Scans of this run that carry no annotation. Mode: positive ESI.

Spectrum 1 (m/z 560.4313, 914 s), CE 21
170.1535  100, 158.9644  88, 64.9775  64, 202.9118  57, 90.9029  47, 190.8553  42

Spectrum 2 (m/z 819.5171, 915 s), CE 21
89.0681  100, 368.7084  91, 91.9756  91, 228.9028  87

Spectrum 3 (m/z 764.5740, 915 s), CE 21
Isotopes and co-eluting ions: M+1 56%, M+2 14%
102.1276  100, 764.5739  38

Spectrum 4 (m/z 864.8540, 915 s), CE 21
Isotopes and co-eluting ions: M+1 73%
369.3512  100, 370.3555  52, 202.1804  15, 590.9469  14, 700.3057  14, 106.0099  14, 419.1765  13

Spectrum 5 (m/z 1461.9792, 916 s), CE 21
1413.3280  100, 1009.5706  53, 1121.1459  49, 157.0714  47, 660.4719  47, 852.0964  46, 208.8691  43, 171.8504  43

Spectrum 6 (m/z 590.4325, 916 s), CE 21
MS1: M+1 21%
102.1275  100, 590.4291  33, 124.1032  19, 215.9526  17, 311.1938  16, 82.9334  15

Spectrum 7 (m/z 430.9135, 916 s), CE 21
158.9640  100, 430.9127  14, 64.9774  10, 60.0809  7, 98.9843  6, 363.1088  4, 57.9914  3, 61.9840  3, 119.8998  3

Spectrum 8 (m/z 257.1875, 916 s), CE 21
257.1876  100, 195.0129  3, 88.0756  1, 240.7332  1, 152.0226  1, 214.1374  1, 207.2516  1, 64.8912  1, 53.0600  1, 74.0477  1, 219.1133  1

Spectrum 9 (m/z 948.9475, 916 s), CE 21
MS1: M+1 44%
102.1277  100, 412.9910  12, 742.4630  12, 617.4000  12, 450.3474  11, 511.1884  10

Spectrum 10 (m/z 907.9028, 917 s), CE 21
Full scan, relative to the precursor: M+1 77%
355.0689  100, 183.9929  96, 776.6335  92, 262.7677  89, 627.0046  84, 788.5095  82

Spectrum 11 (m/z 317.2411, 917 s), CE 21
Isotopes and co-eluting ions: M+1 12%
102.1276  100, 103.9242  11, 164.0294  9, 120.8410  9, 85.9697  8

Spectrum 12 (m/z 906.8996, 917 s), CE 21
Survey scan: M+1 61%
429.0877  100, 355.0694  86, 341.0179  59, 337.7848  59, 248.0851  46, 858.9587  41, 366.3098  41, 231.9392  40, 217.1640  40

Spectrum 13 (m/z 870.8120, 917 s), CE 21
870.8129  100, 209.2016  36, 348.2917  11, 385.8952  11, 741.5984  10, 270.0524  10, 681.5217  9, 737.1792  8

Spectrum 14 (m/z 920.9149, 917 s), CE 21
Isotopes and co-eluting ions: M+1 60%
393.1797  100, 620.5958  96, 286.0813  85, 246.0170  84, 253.0809  83, 109.9534  76, 115.1369  74

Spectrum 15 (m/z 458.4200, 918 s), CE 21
281.1714  100, 408.0387  97, 453.2572  95, 427.4265  88

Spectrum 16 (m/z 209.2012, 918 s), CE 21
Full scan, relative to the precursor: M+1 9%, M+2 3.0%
209.2010  100, 149.0232  5, 203.0853  1, 127.1227  1, 167.0340  1

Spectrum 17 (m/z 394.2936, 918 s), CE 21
394.2982  100, 209.1170  94, 149.0234  88, 71.0856  78, 122.1450  67, 150.0267  66, 113.0686  63, 151.0299  62, 176.1437  60

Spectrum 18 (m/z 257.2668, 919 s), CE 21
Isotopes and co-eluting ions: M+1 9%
257.2669  100, 195.0127  2, 205.1803  1, 207.8019  1, 129.1706  1, 213.1982  1, 52.9243  1

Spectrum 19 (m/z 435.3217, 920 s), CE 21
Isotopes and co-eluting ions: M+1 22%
435.3248  100, 167.8797  26, 84.9302  23, 182.9539  23, 57.8933  23, 50.9676  21

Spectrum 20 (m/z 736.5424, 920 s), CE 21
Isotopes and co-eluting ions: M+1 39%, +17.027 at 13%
736.5424  100, 607.3906  15, 663.4545  13, 551.3278  10, 495.2662  5, 209.9026  3, 100.9365  3, 708.2022  3, 231.1563  2

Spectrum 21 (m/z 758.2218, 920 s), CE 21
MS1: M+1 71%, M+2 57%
758.2208  100, 299.0621  32, 281.0501  14, 149.0449  13, 359.0284  12, 429.0885  12, 355.0708  11, 503.1066  10, 415.0360  10, 341.0176  10, 221.0840  8, 239.0945  6, 225.0429  5, 167.0555  4

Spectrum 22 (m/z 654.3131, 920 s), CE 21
88.1120  100, 571.9595  23, 616.6711  22, 326.3341  22, 85.9831  21, 342.9618  21, 282.0375  21, 284.0648  21, 585.9887  21, 325.7899  20, 484.2194  19, 244.8158  19, 355.3940  19, 125.1611  18

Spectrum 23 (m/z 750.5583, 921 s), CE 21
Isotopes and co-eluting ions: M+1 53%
88.1120  100, 750.5582  60

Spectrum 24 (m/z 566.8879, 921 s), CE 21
158.9642  100, 430.9134  73, 310.3105  71, 311.3139  59, 328.3405  58, 283.2831  53, 300.3078  43, 282.2979  41, 299.3068  39, 102.1275  38, 327.1248  32

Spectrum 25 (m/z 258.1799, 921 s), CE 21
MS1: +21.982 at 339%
258.1786  100, 196.0054  12, 121.9206  4, 145.9451  4, 112.0162  4, 138.1168  3, 53.0683  3

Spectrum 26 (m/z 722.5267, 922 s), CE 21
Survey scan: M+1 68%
722.5267  100, 663.4529  37, 607.3914  29, 551.3281  20, 495.2635  11, 227.7831  3, 161.1810  3, 604.7372  3, 382.7963  3, 167.9436  2, 122.0250  2

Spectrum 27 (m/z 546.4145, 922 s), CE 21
156.1383  100, 234.0810  45, 65.8810  44, 85.9662  42, 97.0649  39, 167.9946  39, 389.3139  39, 389.9059  35

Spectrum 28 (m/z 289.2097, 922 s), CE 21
88.1120  100, 144.9821  14, 184.7802  13, 177.9855  13, 115.1525  12, 163.1899  12, 76.9840  12, 256.9313  12

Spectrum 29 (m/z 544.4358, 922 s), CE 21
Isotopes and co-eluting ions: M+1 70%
203.0853  100, 227.0838  39, 158.9639  27, 98.8874  23, 386.3180  22, 356.4073  21, 282.2661  20, 346.0605  20, 184.8265  20, 145.1894  19, 96.1212  19, 133.8701  19, 79.9388  18, 280.3422  18

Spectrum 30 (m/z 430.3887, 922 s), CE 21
158.9640  100, 430.3895  11, 64.9774  11, 60.0809  11, 98.9842  6, 320.9181  5, 208.9539  5, 313.6958  5, 185.9642  5, 112.0212  4, 311.2952  4, 51.0273  4, 294.9385  4, 168.0130  3

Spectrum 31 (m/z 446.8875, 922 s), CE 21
174.9378  100, 149.0235  42, 446.8871  34, 96.9529  27, 440.3697  27, 112.8869  25, 334.1333  24, 56.9583  24, 58.0017  24, 265.7930  23, 75.0808  23, 77.9897  21

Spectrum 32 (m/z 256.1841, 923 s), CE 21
256.1840  100, 194.0093  5, 125.1073  1, 88.0757  1

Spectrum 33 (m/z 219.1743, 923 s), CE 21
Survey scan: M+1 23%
219.1742  100, 177.0907  3, 167.8835  2, 55.0701  2, 83.9021  2

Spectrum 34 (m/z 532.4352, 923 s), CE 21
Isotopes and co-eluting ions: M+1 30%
142.1227  100, 452.0895  28, 91.9139  25, 319.8255  25, 109.9709  23, 120.9677  23, 125.0754  21, 175.0431  21, 69.0905  21, 93.8930  20

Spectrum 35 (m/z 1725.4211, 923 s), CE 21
1643.5516  100, 522.1157  54, 237.1754  50, 1299.5551  50, 840.5764  47, 351.5984  46, 564.6803  45, 516.5531  45, 257.3124  43, 251.9560  39

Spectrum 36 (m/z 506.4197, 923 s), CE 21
116.1068  100, 102.1277  97, 460.3677  80, 88.9710  69, 75.8977  68, 91.0744  67, 201.8889  65

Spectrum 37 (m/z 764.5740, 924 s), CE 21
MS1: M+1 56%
102.1276  100, 764.5740  37

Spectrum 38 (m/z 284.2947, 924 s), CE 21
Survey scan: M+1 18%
284.2945  100, 284.0559  1

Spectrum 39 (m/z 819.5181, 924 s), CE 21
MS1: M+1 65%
156.1743  100, 497.1635  89, 356.8423  84, 283.3132  83

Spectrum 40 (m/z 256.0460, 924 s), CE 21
256.0461  100, 194.0093  56, 125.1074  8

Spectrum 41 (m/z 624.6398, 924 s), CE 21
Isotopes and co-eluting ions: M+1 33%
88.1120  100, 513.2568  46, 569.3163  36, 221.0849  19, 430.4189  19, 171.0148  18, 406.2563  18, 537.1147  17, 408.1716  16

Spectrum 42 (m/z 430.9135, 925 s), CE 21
158.9640  100, 430.9150  21, 64.9772  15, 60.0808  11, 98.9842  4, 306.1735  4, 260.1108  3

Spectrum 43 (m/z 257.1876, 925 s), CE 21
257.1876  100, 195.0128  2, 196.0061  1, 194.0093  1, 121.8586  1, 250.8266  1

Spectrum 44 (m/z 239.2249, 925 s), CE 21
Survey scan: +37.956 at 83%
102.1276  100, 89.0595  13, 90.0204  8

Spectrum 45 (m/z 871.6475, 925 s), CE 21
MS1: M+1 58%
209.2010  100, 667.4283  13, 840.4937  13, 186.0978  12, 316.2100  12, 343.3633  11, 389.0416  11

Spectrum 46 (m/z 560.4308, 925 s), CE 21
170.1536  100, 158.9643  75, 518.4464  49, 102.1275  48, 265.7312  44, 193.0378  44, 556.6617  44, 500.9136  43

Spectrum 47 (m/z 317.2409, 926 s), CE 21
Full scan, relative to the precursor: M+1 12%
102.1277  100, 95.9944  11, 155.8810  9, 57.9669  9, 167.2028  9

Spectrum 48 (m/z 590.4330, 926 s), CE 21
102.1279  100, 590.4318  31, 64.9775  20, 285.0280  18, 428.1661  17, 70.9438  17, 267.8133  16, 90.9423  16, 203.9996  14

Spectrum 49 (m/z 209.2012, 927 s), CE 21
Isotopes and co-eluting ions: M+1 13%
209.2010  100, 149.0233  4, 167.0342  1

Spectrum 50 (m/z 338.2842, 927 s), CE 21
338.2862  100, 256.2634  61, 321.3156  13, 303.3051  9, 149.1321  6

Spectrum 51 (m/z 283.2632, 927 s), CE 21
283.2632  100, 89.0599  12, 268.0477  7, 154.8457  6, 152.9824  6, 100.0830  6, 158.9601  5, 170.2167  5

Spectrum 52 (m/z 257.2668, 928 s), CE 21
257.2668  100, 195.0126  3, 90.9089  1, 196.0049  1, 95.8999  1, 68.9373  1, 237.9683  1, 67.0829  1

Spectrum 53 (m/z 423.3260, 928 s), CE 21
423.3255  100, 275.9889  6, 67.0331  6, 328.7477  6, 90.8678  5, 414.6673  5, 213.9455  5, 193.9972  5, 180.0868  5, 107.9436  5

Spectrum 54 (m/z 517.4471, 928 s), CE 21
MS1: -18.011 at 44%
128.1069  100, 498.3675  86, 68.0789  84, 204.1582  82, 289.9141  82, 180.1342  76, 337.8503  73, 57.9002  72, 477.6905  67

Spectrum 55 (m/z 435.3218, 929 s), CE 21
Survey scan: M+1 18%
435.3261  100, 376.2881  28, 98.9845  27, 426.2512  25, 230.2881  25, 259.8342  24, 65.8865  22

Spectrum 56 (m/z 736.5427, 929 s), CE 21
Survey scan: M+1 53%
736.5428  100, 663.4518  14, 607.3903  11, 551.3288  8, 495.2651  5, 725.1724  3, 717.1272  3, 102.1278  3, 353.0758  3, 125.0929  3, 377.0562  3, 138.8279  3, 239.2984  3, 490.4176  3

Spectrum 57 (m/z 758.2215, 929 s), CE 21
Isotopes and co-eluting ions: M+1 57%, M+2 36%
758.2213  100, 299.0615  24, 359.0288  17, 415.0370  15, 429.0882  15, 355.0694  13, 503.1069  9, 281.0510  9, 221.0846  9, 341.0180  8, 149.0448  7, 239.0949  6, 167.0556  4, 225.0432  4

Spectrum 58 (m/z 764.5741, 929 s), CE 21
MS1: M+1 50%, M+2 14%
102.1275  100, 103.1311  29, 420.9495  13, 293.0180  13, 379.2279  12, 393.7988  12

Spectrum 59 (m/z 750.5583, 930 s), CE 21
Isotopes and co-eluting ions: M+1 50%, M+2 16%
88.1120  100, 750.5580  52

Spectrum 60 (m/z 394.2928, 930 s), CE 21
209.1172  100, 150.0266  74, 149.0232  43, 151.0282  37, 80.9039  33, 231.9915  33, 358.0394  31, 131.0028  30, 194.1583  30

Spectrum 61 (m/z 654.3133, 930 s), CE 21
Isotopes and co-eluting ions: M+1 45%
88.1122  100, 451.4985  20, 191.8798  17

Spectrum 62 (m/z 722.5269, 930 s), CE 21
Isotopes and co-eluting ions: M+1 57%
722.5261  100, 663.4531  33, 607.3913  30, 551.3276  19, 495.2658  10, 664.4563  3, 81.0814  3, 438.3447  3, 453.9157  2, 246.9833  2, 528.9729  2, 543.5195  2, 681.3816  2, 139.0190  2

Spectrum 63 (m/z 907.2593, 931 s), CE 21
907.2656  100, 355.0703  33, 116.0355  21, 416.3479  20, 463.4359  20, 327.8766  19, 465.1465  19, 278.0682  18, 869.0514  18, 322.7869  18, 278.1915  17, 298.9767  17, 97.9924  17, 356.0701  17

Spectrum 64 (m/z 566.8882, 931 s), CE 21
158.9642  100, 282.2795  80, 311.3130  49, 328.3403  47, 282.2988  46, 310.3301  41, 430.9136  38, 299.3059  38, 310.3101  36, 327.3374  36, 283.2818  34, 501.9269  27, 403.7787  24, 247.2631  23

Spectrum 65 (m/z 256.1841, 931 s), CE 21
256.1840  100, 194.0092  4, 125.1071  1, 157.0793  1, 88.0757  1

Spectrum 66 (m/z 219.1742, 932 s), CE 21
219.1743  100, 80.0256  2, 55.9351  2

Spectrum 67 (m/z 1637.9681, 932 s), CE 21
993.4718  100, 245.4585  90, 768.9604  90, 941.2641  89, 383.0140  89, 669.2561  81, 1497.1794  81, 571.5298  80, 337.3651  79, 161.5025  75

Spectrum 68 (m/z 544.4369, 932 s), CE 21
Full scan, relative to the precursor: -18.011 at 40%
158.9645  100, 73.9995  88, 92.8931  81, 456.1345  81

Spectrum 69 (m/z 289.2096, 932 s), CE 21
88.1121  100, 68.8971  11, 79.9188  11, 52.0820  11, 168.8674  11, 235.1659  10

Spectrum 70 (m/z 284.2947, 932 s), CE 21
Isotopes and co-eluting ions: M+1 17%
284.2947  100, 284.0556  1

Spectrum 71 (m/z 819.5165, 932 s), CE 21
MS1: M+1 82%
156.1749  100, 429.2380  46, 189.0686  37, 441.1150  35, 537.8635  34, 242.8484  34, 157.1706  31

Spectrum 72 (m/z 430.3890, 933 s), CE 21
158.9640  100, 60.0808  17, 430.3878  10, 64.9773  7, 98.9840  6, 360.0339  5, 299.2274  5, 385.8045  5, 219.2679  4, 145.0118  4, 200.0604  4, 280.9865  4

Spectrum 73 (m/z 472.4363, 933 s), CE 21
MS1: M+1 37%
102.1276  100, 185.1308  45, 296.0371  42, 95.9529  42, 77.0284  41, 90.0518  39

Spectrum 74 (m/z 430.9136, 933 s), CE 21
158.9640  100, 430.9153  16, 64.9774  13, 60.0808  7, 202.0898  5, 98.9841  4

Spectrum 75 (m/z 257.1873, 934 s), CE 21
257.1876  100, 195.0128  3, 196.0055  1, 249.8232  1, 251.2768  1, 53.0792  1, 55.9635  1

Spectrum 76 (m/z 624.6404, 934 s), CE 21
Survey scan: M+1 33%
88.1120  100, 624.6368  45, 565.5635  17, 221.0843  13, 239.0950  10, 513.2557  8, 404.2876  7, 260.0355  6

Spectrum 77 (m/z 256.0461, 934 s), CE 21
256.0461  100, 194.0094  56, 125.1072  7

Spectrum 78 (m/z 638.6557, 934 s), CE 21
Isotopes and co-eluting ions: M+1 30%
102.1276  100, 566.5699  15, 538.5405  14, 233.9698  14, 70.9145  13, 311.1280  13, 422.4530  13, 337.0528  13, 288.9877  12

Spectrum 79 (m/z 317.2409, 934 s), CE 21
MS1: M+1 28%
102.1277  100, 232.7725  11, 133.0735  10, 232.2893  8, 196.9662  8, 60.0773  8

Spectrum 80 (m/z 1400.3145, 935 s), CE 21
1400.3214  100, 149.1328  18, 921.9091  17, 180.2226  16, 1224.1133  15, 1220.8013  15, 808.6722  15, 202.0148  13

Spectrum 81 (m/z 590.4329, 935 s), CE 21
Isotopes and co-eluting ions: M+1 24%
102.1278  100, 590.4319  34, 573.6951  17, 128.9764  17, 148.0004  16, 90.9194  16, 242.0604  15, 364.1516  15, 88.0476  14, 93.0624  14, 144.9668  13

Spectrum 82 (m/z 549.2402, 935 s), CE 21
203.0851  100, 413.2650  36, 60.0808  18, 408.2152  15, 410.7884  14, 136.9558  14

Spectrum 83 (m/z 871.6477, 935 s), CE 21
209.2012  100, 561.1061  13, 396.7606  12, 652.3194  12, 498.9727  10, 219.0453  10, 121.8756  9

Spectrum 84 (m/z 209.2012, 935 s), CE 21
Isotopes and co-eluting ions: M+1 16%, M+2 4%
209.2010  100, 149.0233  4, 167.0336  1

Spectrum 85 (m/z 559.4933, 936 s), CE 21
475.3988  100, 517.4470  67, 84.0761  59, 403.4881  53

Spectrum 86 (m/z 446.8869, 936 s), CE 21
174.9382  100, 149.0233  61, 271.8237  34, 121.1114  31, 263.0718  30, 320.3203  30, 390.7161  30, 283.9077  29, 307.1470  26, 62.0605  26, 174.0726  25, 94.0452  25

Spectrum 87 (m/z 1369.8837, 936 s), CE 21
1144.2271  100, 226.9920  86, 714.3768  85, 174.0604  84, 309.1639  81, 519.3922  75, 254.8817  74

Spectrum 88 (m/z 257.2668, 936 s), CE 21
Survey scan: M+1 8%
257.2669  100, 195.0127  2, 196.0051  1, 190.2232  1, 207.8954  1, 101.1194  1, 76.0298  1

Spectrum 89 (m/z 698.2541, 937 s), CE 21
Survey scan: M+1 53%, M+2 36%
698.2529  100, 295.1030  60, 369.1218  50, 102.1277  45, 221.0844  37, 225.0431  27, 299.0617  22, 520.7386  21, 487.3818  20, 161.1211  19, 472.3025  19, 129.0312  19, 550.2124  19, 280.3284  19

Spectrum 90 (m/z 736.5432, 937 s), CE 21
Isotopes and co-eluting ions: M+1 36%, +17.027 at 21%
736.5431  100, 663.4499  13, 607.3900  11, 551.3299  7, 457.1016  3, 540.1336  2, 167.9775  2

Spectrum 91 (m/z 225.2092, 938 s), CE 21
102.1276  100, 100.1121  92, 88.1118  14

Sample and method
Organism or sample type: Homo sapiens; human cytomegalovirus
Instrument: Thermo Orbitrap Exploris 240
Study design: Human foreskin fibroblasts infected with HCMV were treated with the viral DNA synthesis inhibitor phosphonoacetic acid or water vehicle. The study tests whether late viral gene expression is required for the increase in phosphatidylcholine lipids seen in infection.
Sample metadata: treatment: HCMV infection with vehicle (water); method: positive mode, reversed phase C18; material: cultured primary fibroblast cells; strain: primary human foreskin fibroblasts (HFF); time: 72 hours post infection
Study: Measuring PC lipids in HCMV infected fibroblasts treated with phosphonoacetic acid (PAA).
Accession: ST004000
